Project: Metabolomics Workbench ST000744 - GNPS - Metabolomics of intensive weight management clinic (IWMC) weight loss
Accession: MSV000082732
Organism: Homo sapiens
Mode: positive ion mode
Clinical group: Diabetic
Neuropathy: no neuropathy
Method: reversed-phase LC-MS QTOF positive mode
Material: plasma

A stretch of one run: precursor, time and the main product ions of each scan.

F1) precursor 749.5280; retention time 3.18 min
{"moz": [367.2796, 405.2302, 443.2541, 465.2527, 615.4546, 629.4799, 689.5001, 691.4752, 707.5062, 749.5225],
 "relInt": [4, 3, 1, 16, 10, 23, 59, 2, 1, 100]}

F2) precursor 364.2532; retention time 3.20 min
{"moz": [57.0703, 71.0872, 97.1009, 110.1062, 253.2515, 254.2525, 255.2577, 273.2679, 323.2245, 327.2905, 328.2920, 329.2936, 346.3026, 347.3037, 364.2562],
 "relInt": [2, 2, 2, 3, 5, 5, 13, 5, 84, 6, 3, 100, 5, 69, 9]}

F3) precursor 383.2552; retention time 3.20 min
{"moz": [301.1418, 323.2252, 324.2290, 341.2332, 383.2541],
 "relInt": [5, 100, 3, 6, 97]}

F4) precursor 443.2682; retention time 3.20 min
{"moz": [309.2102, 323.2255, 324.2284, 341.2368, 383.2503],
 "relInt": [41, 100, 2, 6, 28]}

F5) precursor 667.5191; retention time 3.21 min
{"moz": [308.2481, 309.2094, 323.2256, 327.2256, 341.2453, 383.2431, 607.4985, 649.5107, 667.5211],
 "relInt": [1, 17, 14, 1, 1, 3, 12, 1, 100]}

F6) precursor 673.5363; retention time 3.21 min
{"moz": [329.2429, 367.2822, 389.2623, 613.5106, 673.5330],
 "relInt": [100, 17, 5, 5, 88]}

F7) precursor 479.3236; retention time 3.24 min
{"moz": [59.0631, 88.1128, 89.1159, 149.0242, 173.0731, 309.2108, 323.2385, 383.2554, 391.2931, 397.2350, 397.2654, 419.1687, 419.2296, 419.2556, 419.3473, 421.3781, 438.3316, 443.2112, 443.2469, 443.2944, 443.3453, 443.3996, 461.2857, 461.3778, 461.4016, 461.4228, 479.3276],
 "relInt": [17, 8, 3, 1, 1, 5, 1, 2, 2, 1, 1, 1, 3, 1, 1, 1, 1, 1, 1, 1, 1, 4, 1, 1, 2, 1, 100]}

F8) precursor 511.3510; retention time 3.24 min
{"moz": [59.0627, 104.1147, 184.0713, 233.0777, 256.2636, 293.1826, 293.2004, 311.2091, 325.2236, 391.2171, 429.2300, 429.2581, 444.2165, 451.1984, 451.2847, 458.4044, 473.3721, 475.4187, 476.2293, 476.2614, 493.2335, 493.3276, 493.4216, 494.2316, 494.2417, 494.2673, 494.4254, 511.3561],
 "relInt": [16, 2, 2, 2, 1, 3, 4, 2, 5, 1, 3, 3, 2, 1, 6, 3, 2, 2, 7, 2, 2, 5, 4, 4, 5, 1, 2, 100]}

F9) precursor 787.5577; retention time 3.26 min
{"moz": [184.0773, 309.2118, 383.2494, 397.2876, 397.3009, 401.2435, 443.2637, 443.3078, 443.3397, 481.2134, 503.2042, 503.2203, 509.2429, 509.2796, 635.4935, 667.3598, 667.4929, 667.5220, 705.4651, 727.3134, 727.3925, 727.4633, 727.5124, 727.5358, 727.5662, 787.5479],
 "relInt": [17, 7, 7, 8, 3, 9, 85, 4, 35, 12, 8, 4, 6, 4, 13, 7, 4, 15, 27, 4, 16, 100, 5, 24, 7, 82]}

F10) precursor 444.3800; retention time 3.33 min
{"moz": [59.0625, 139.1112, 167.1466, 185.1154, 301.1446, 309.2087, 310.2140, 323.2197, 323.2369, 324.2276, 325.3109, 335.2981, 345.3474, 363.2971, 363.3660, 377.3374, 381.3705, 384.2429, 384.2699, 391.3556, 395.3163, 395.3495, 409.3255, 409.3673, 426.3672, 427.3246, 427.3799, 444.3792],
 "relInt": [29, 1, 1, 4, 1, 1, 3, 2, 1, 13, 1, 1, 1, 1, 4, 1, 10, 3, 1, 3, 2, 4, 3, 7, 2, 1, 10, 100]}

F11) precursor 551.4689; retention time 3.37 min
{"moz": [59.0615, 123.1157, 265.2156, 265.9823, 279.2265, 403.3596, 431.2413, 439.1553, 473.4328, 487.4464, 491.2133, 491.2586, 493.2681, 497.4446, 498.4288, 515.4487, 516.4459, 533.4561, 534.4795, 549.7323],
 "relInt": [5, 3, 5, 4, 4, 5, 33, 10, 7, 6, 16, 16, 6, 16, 3, 63, 12, 100, 13, 4]}

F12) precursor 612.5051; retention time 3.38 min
{"moz": [89.0597, 133.0858, 149.1291, 161.1158, 177.1108, 221.1397, 279.2309, 297.2398, 313.3081, 357.3478, 371.2374, 391.3644, 405.3826, 419.3892, 435.3637, 457.0109, 487.0513, 517.4584, 541.4637, 549.4966, 559.4759, 576.4051, 577.4833, 595.3455, 595.3782, 595.4119, 595.4852, 612.5082],
 "relInt": [2, 3, 1, 1, 1, 2, 7, 6, 2, 1, 1, 1, 2, 2, 1, 1, 3, 2, 1, 1, 5, 1, 11, 1, 2, 1, 32, 100]}

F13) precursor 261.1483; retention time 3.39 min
{"moz": [54.9894, 88.1125, 98.9752, 99.9789, 116.9859, 140.0003, 141.0047, 141.0424, 158.9951, 159.0386, 160.0011, 160.0298, 200.0461, 200.9744, 201.0595, 220.0593, 243.2127, 261.1518],
 "relInt": [6, 8, 100, 80, 12, 29, 3, 6, 27, 19, 30, 50, 11, 8, 23, 12, 13, 20]}

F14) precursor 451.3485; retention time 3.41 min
{"moz": [59.0620, 60.0577, 60.0665, 60.0807, 173.0815, 350.2381, 350.2582, 415.3640, 416.3513, 416.3642, 433.3505, 433.3681, 433.3931, 451.3493],
 "relInt": [30, 1, 5, 3, 3, 5, 5, 3, 2, 3, 1, 1, 2, 100]}

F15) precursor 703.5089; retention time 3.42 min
{"moz": [184.0687, 221.1310, 301.1418, 317.7086, 425.3055, 425.3275, 641.4896, 643.3307, 643.3875, 662.3035, 695.0054, 695.5046, 703.5044],
 "relInt": [1, 2, 12, 1, 1, 8, 1, 3, 1, 6, 7, 3, 100]}

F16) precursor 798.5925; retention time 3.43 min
{"moz": [149.0224, 167.0340, 261.1514, 279.1613, 391.2846, 408.2973, 408.3130, 798.5936],
 "relInt": [17, 6, 4, 9, 100, 2, 4, 28]}

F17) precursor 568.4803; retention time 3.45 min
{"moz": [119.0856, 147.1131, 161.1247, 177.1308, 195.1389, 233.2210, 237.2214, 253.2157, 254.2128, 279.2406, 327.1942, 391.3547, 413.2718, 415.3623, 417.2943, 433.3729, 487.4256, 487.4580, 487.4783, 497.4117, 497.4427, 497.4778, 515.4489, 533.4539, 551.3707, 551.4083, 551.4642, 568.4871],
 "relInt": [4, 4, 3, 2, 3, 3, 3, 4, 3, 15, 3, 2, 3, 10, 5, 9, 5, 5, 4, 5, 22, 3, 47, 78, 12, 7, 73, 100]}

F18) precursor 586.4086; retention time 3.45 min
{"moz": [88.1120, 119.0831, 119.0914, 135.0804, 273.2598, 281.1382, 289.2585, 533.4948, 551.3569, 551.4547, 569.3842, 569.4701, 586.4088],
 "relInt": [2, 6, 4, 4, 5, 8, 6, 9, 2, 4, 100, 13, 37]}

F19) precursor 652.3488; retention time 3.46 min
{"moz": [88.1109, 261.1079, 413.2704, 592.3818, 592.4728, 617.5195, 635.3713, 635.4051, 652.3528],
 "relInt": [14, 3, 1, 1, 3, 1, 1, 2, 100]}

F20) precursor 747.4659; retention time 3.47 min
{"moz": [163.1166, 177.0916, 184.0781, 248.1041, 276.0951, 294.1084, 382.1409, 400.1484, 400.1566, 438.1911, 438.2111, 456.2164, 488.1961, 506.1880, 544.2508, 562.2532, 600.3192, 618.3193, 674.3749, 674.4172, 685.4163, 687.2709, 729.1204, 730.4141, 730.4355, 730.4655],
 "relInt": [2, 8, 3, 2, 12, 2, 4, 3, 3, 5, 3, 8, 3, 35, 4, 41, 10, 100, 44, 7, 7, 5, 2, 3, 10, 12]}

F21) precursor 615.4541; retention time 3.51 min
{"moz": [89.0596, 133.0859, 177.1114, 199.1246, 221.1389, 245.2262, 263.2367, 265.1661, 281.2485, 282.2492, 299.2581, 300.2643, 317.2705, 318.2718, 341.3431, 385.3704, 472.2829, 480.8032, 481.3106, 495.2247, 534.5028, 562.4938, 580.5045, 598.4972, 598.5245, 606.9437, 607.4404, 615.4548],
 "relInt": [2, 3, 2, 1, 1, 1, 1, 1, 3, 3, 1, 1, 2, 1, 1, 1, 1, 1, 1, 1, 1, 1, 2, 1, 3, 12, 2, 100]}

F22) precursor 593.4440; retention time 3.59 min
{"moz": [89.0599, 133.0853, 177.1117, 199.1229, 221.1389, 265.1687, 279.2312, 309.1919, 341.3432, 353.2157, 355.7878, 385.3617, 450.2738, 458.7886, 529.3098, 547.3333, 558.4523, 575.4578, 575.4885, 576.3351, 576.3671, 576.4195, 576.4608, 576.4850, 584.9280, 585.4296, 591.5483, 593.4376],
 "relInt": [2, 4, 3, 1, 2, 1, 1, 1, 1, 1, 1, 1, 1, 1, 1, 1, 1, 1, 1, 1, 1, 1, 1, 1, 15, 4, 1, 100]}

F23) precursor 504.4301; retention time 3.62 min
{"moz": [59.0617, 149.0216, 164.0840, 165.0925, 391.2897, 428.3656, 446.3789, 469.3517, 504.4287],
 "relInt": [3, 5, 3, 5, 3, 100, 50, 8, 59]}

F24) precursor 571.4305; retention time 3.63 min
{"moz": [89.0611, 133.0854, 161.1162, 177.1115, 199.1276, 221.1380, 243.1542, 281.2505, 341.3413, 353.2197, 355.7949, 385.3763, 413.2678, 428.2722, 436.7746, 451.3582, 500.4523, 503.3022, 508.4875, 518.4693, 536.4728, 541.3980, 554.4052, 554.4849, 562.9172, 563.4276, 569.6055, 571.4290],
 "relInt": [3, 5, 1, 4, 1, 1, 1, 1, 3, 1, 1, 1, 4, 1, 2, 1, 1, 1, 1, 2, 1, 1, 1, 1, 22, 4, 1, 100]}

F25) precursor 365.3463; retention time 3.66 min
{"moz": [59.0637, 81.0728, 88.1116, 95.0835, 99.0745, 109.0990, 149.0216, 151.1506, 165.1627, 199.0083, 204.9355, 205.0830, 239.2372, 242.9684, 260.9297, 279.0870, 279.1482, 282.8949, 304.8683, 306.1944, 320.2930, 320.3190, 330.2388, 330.2773, 347.2382, 347.2948],
 "relInt": [17, 6, 67, 4, 9, 97, 62, 11, 6, 15, 13, 26, 7, 55, 29, 28, 7, 11, 11, 15, 100, 4, 12, 12, 16, 4]}

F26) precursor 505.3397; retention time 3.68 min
{"moz": [59.0617, 89.0598, 115.0839, 133.0859, 155.0977, 177.1110, 199.1252, 221.1367, 265.1642, 309.1945, 338.2081, 341.3391, 362.2196, 370.7277, 415.2396, 428.3812, 429.3663, 445.3447, 447.3830, 452.8406, 459.2927, 470.3466, 487.4192, 488.3610, 496.8754, 497.3717, 503.3018, 505.3411],
 "relInt": [19, 8, 2, 10, 2, 8, 3, 5, 3, 3, 2, 4, 10, 2, 2, 3, 8, 2, 11, 2, 4, 3, 4, 8, 64, 11, 3, 100]}

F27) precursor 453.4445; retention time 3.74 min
{"moz": [59.0624, 175.1208, 364.3014, 413.2734, 435.2329, 453.4446],
 "relInt": [29, 15, 21, 17, 12, 100]}

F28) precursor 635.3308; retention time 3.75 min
{"moz": [59.0615, 159.0772, 163.1110, 219.1704, 219.1884, 223.0535, 271.2021, 279.1159, 335.1853, 337.2108, 355.2254, 357.1765, 361.0959, 411.0740, 417.1740, 467.1136, 467.1427, 523.1954, 523.2153, 523.2465, 575.2966, 575.3135, 577.2414, 579.2652, 600.4246, 618.4404, 635.3230],
 "relInt": [4, 1, 3, 4, 1, 1, 2, 1, 2, 1, 1, 1, 2, 1, 1, 1, 5, 8, 5, 1, 1, 1, 1, 19, 1, 3, 100]}

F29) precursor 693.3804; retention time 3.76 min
{"moz": [59.0617, 184.0707, 301.1411, 302.1431, 303.1447, 413.2659, 414.2706, 415.2755, 633.1731, 633.3159, 633.4200, 633.4462, 676.4799, 691.2101, 693.3829],
 "relInt": [3, 1, 8, 11, 3, 13, 25, 25, 1, 1, 1, 2, 1, 1, 100]}

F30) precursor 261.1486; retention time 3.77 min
{"moz": [71.9570, 98.9760, 99.9788, 140.0004, 141.0017, 141.0097, 158.9926, 159.0013, 159.0366, 159.9971, 184.1018, 201.0570, 224.8907, 244.1221],
 "relInt": [3, 100, 41, 31, 12, 27, 9, 26, 22, 35, 5, 20, 5, 11]}

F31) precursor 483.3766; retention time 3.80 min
{"moz": [59.0600, 71.0876, 89.0601, 133.0859, 177.1116, 199.1281, 221.1374, 243.1504, 265.1636, 309.1918, 318.2002, 340.2107, 341.3345, 348.7273, 377.8010, 385.3715, 448.3895, 459.2825, 466.3448, 466.3905, 466.8494, 473.3575, 474.8634, 475.3654, 476.3089, 483.3782],
 "relInt": [1, 2, 8, 10, 7, 2, 4, 2, 2, 2, 1, 8, 3, 3, 1, 2, 2, 4, 6, 2, 3, 2, 57, 6, 2, 100]}

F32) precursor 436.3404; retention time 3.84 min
{"moz": [71.0885, 88.1137, 113.0595, 113.1347, 149.0238, 167.0314, 217.0563, 251.0486, 261.0423, 278.2069, 279.0546, 279.1546, 350.9800, 365.3140, 377.1313, 378.1551, 390.3477, 391.2832, 395.0908, 395.1091, 395.2889, 418.3666, 419.1639, 419.2234, 419.2874, 419.3126, 419.3769, 436.3425],
 "relInt": [1, 4, 1, 1, 13, 3, 3, 1, 7, 2, 1, 3, 1, 2, 15, 2, 2, 13, 1, 3, 1, 5, 2, 2, 1, 4, 5, 100]}

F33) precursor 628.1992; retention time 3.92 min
{"moz": [207.0334, 223.0642, 241.0736, 266.9965, 281.0535, 297.0818, 341.0203, 355.0689, 371.1019, 389.0948, 429.0895, 445.1180, 517.2392, 593.1434, 593.1583, 593.4676, 611.1460, 611.1785, 611.2918, 611.4233, 628.1998],
 "relInt": [7, 23, 3, 14, 15, 8, 13, 88, 100, 3, 17, 24, 2, 3, 8, 2, 3, 6, 4, 2, 95]}

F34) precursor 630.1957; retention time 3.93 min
{"moz": [207.0329, 223.0620, 225.0585, 240.1361, 266.9995, 268.9956, 281.0472, 282.0514, 283.0508, 297.0794, 341.0237, 343.0162, 355.0735, 356.0706, 357.0713, 371.1013, 372.1021, 373.1019, 430.0862, 431.1077, 445.1255, 447.1111, 447.1325, 585.9125, 595.1528, 613.1825, 613.3077, 630.1945],
 "relInt": [6, 12, 5, 3, 4, 8, 8, 3, 7, 3, 4, 10, 26, 15, 44, 29, 19, 47, 5, 4, 4, 3, 10, 3, 9, 4, 3, 100]}

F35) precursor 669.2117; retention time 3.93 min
{"moz": [59.0621, 128.9483, 203.1439, 219.1740, 219.1978, 279.0878, 279.1033, 279.1220, 337.2106, 391.3538, 413.2599, 540.3026, 544.8585, 596.3688, 607.1017, 610.4152, 652.5203],
 "relInt": [27, 3, 2, 100, 2, 2, 6, 4, 5, 4, 11, 5, 5, 29, 7, 5, 6]}

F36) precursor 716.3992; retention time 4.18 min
{"moz": [119.0848, 285.1737, 381.1857, 411.2026, 413.2288, 417.2318, 431.2296, 497.1916, 539.2803, 539.3054, 563.2889, 563.3123, 565.3017, 627.4462, 681.5042, 699.3776, 716.4025],
 "relInt": [13, 4, 2, 3, 4, 4, 7, 3, 3, 2, 4, 2, 35, 3, 3, 76, 100]}

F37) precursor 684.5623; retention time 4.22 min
{"moz": [59.0620, 88.1124, 89.0578, 133.0645, 133.0826, 177.1111, 220.1751, 221.1395, 294.2123, 294.2258, 341.0165, 341.3409, 371.3673, 385.3440, 385.3783, 415.2526, 429.0798, 429.1039, 602.4304, 621.4585, 624.4229, 640.2111, 643.2840, 667.3285, 667.3506, 667.5107, 667.5399, 684.5638],
 "relInt": [1, 1, 1, 1, 2, 1, 1, 1, 1, 1, 1, 2, 1, 1, 3, 2, 1, 1, 2, 1, 1, 1, 6, 1, 3, 2, 14, 100]}

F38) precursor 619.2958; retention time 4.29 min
{"moz": [117.0072, 321.2385, 321.2523, 339.2567, 417.2065, 417.2277, 451.1147, 533.2245, 561.4045, 563.2350, 583.7139, 589.2878, 601.5203, 619.2951],
 "relInt": [2, 1, 1, 5, 1, 2, 2, 2, 1, 4, 1, 12, 2, 100]}

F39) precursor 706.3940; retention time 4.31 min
{"moz": [88.1124, 184.0706, 185.0791, 219.1732, 295.2303, 301.1308, 301.1516, 316.1927, 381.1965, 391.2780, 413.2648, 414.3026, 427.2771, 427.2906, 428.2628, 428.2789, 525.8951, 644.3809, 646.4337, 648.5147, 648.5360, 669.4986, 671.5134, 688.4019, 689.4036, 689.4171, 689.4482, 689.4849],
 "relInt": [94, 100, 14, 20, 28, 11, 30, 18, 26, 20, 94, 20, 33, 21, 21, 82, 23, 17, 25, 82, 63, 9, 26, 61, 30, 17, 43, 59]}

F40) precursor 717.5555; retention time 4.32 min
{"moz": [149.0246, 184.0729, 279.1299, 391.2820, 392.2870, 432.2281, 439.3289, 445.3337, 463.3302, 595.8427, 597.4047, 616.2065, 657.4288, 682.5519, 699.4666, 699.5266, 699.5576, 700.3217, 700.3665, 717.5553],
 "relInt": [1, 24, 1, 1, 2, 2, 1, 1, 16, 1, 1, 1, 1, 1, 1, 1, 3, 1, 2, 100]}

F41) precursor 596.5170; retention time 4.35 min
{"moz": [89.0598, 133.0841, 177.1105, 245.2249, 263.2358, 281.2476, 299.2657, 321.2798, 327.1979, 403.3833, 497.4815, 515.4797, 525.4669, 533.4699, 543.4797, 561.4868, 579.3852, 579.4089, 579.4909, 594.5313, 596.5110],
 "relInt": [1, 3, 1, 2, 1, 2, 1, 2, 2, 1, 1, 8, 5, 1, 19, 35, 2, 1, 56, 1, 100]}

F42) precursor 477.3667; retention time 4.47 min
{"moz": [57.0712, 59.0623, 86.0717, 149.0199, 159.0805, 213.1645, 215.1408, 223.0495, 229.0020, 241.0639, 243.1729, 271.2075, 279.1163, 305.0340, 335.1769, 361.0978, 376.2884, 417.1593, 436.3109, 459.4139, 460.2742, 477.3718],
 "relInt": [2, 22, 2, 2, 2, 3, 7, 11, 2, 3, 2, 11, 19, 10, 35, 26, 9, 79, 19, 3, 3, 100]}

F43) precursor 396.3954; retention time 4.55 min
{"moz": [59.0621, 118.0401, 118.1245, 379.3329, 379.3654, 396.3931],
 "relInt": [80, 3, 3, 7, 5, 100]}

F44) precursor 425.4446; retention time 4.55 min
{"moz": [59.0637, 71.0901, 87.0527, 88.1116, 324.3200, 365.0098, 365.0786, 407.3771],
 "relInt": [14, 6, 6, 100, 16, 13, 30, 18]}

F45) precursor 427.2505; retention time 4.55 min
{"moz": [88.1150, 102.1273, 149.0195, 152.1475, 164.9837, 178.9591, 179.0005, 180.9868, 194.9911, 205.0165, 247.0647, 261.0760, 263.0564, 345.1693, 410.4218, 427.2502],
 "relInt": [2, 1, 1, 1, 12, 1, 21, 1, 3, 1, 10, 3, 1, 1, 6, 100]}

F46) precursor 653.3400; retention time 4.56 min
{"moz": [174.1268, 297.1357, 323.1777, 413.2654, 447.1959, 453.1117, 549.3046, 612.4089, 621.3261, 622.3300, 636.3727, 636.3976, 636.5294, 653.3408],
 "relInt": [5, 6, 2, 10, 7, 10, 11, 21, 23, 11, 6, 12, 6, 100]}

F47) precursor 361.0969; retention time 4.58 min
{"moz": [91.0549, 117.0101, 128.0618, 135.0187, 147.0203, 159.0842, 163.0828, 164.0720, 164.0787, 205.0359, 215.1419, 223.0508, 240.9751, 241.0594, 258.9843, 279.1170, 297.1210, 301.1370, 301.1606, 302.1367, 302.1449, 305.0309, 305.0610, 343.3100, 344.1173, 344.1669, 344.2443, 361.0981],
 "relInt": [4, 2, 1, 1, 6, 2, 3, 2, 3, 2, 6, 12, 3, 2, 2, 4, 3, 11, 2, 1, 2, 10, 2, 2, 2, 2, 2, 100]}

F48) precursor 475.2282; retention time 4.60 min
{"moz": [147.0197, 148.0228, 148.1172, 165.0289, 335.1764, 361.0913, 362.0917, 363.1029, 417.1598, 418.1650, 419.1652, 475.2253],
 "relInt": [6, 3, 2, 2, 2, 4, 3, 6, 9, 29, 100, 81]}

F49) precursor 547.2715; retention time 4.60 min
{"moz": [59.0617, 74.0975, 210.1348, 413.3362, 424.8781, 441.2894, 489.2779, 512.3900, 530.3776, 547.2684],
 "relInt": [16, 2, 2, 3, 5, 7, 5, 4, 12, 100]}

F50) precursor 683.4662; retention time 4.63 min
{"moz": [336.1819, 454.1238, 455.1304, 509.1908, 510.1899, 511.1913, 566.2512, 567.2543, 621.3179, 622.3112, 623.3170, 624.4345],
 "relInt": [2, 3, 3, 3, 11, 17, 5, 18, 4, 20, 100, 2]}

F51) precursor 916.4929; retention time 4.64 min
{"moz": [509.1868, 565.2480, 621.3112, 638.3382, 916.4827],
 "relInt": [8, 10, 100, 35, 5]}
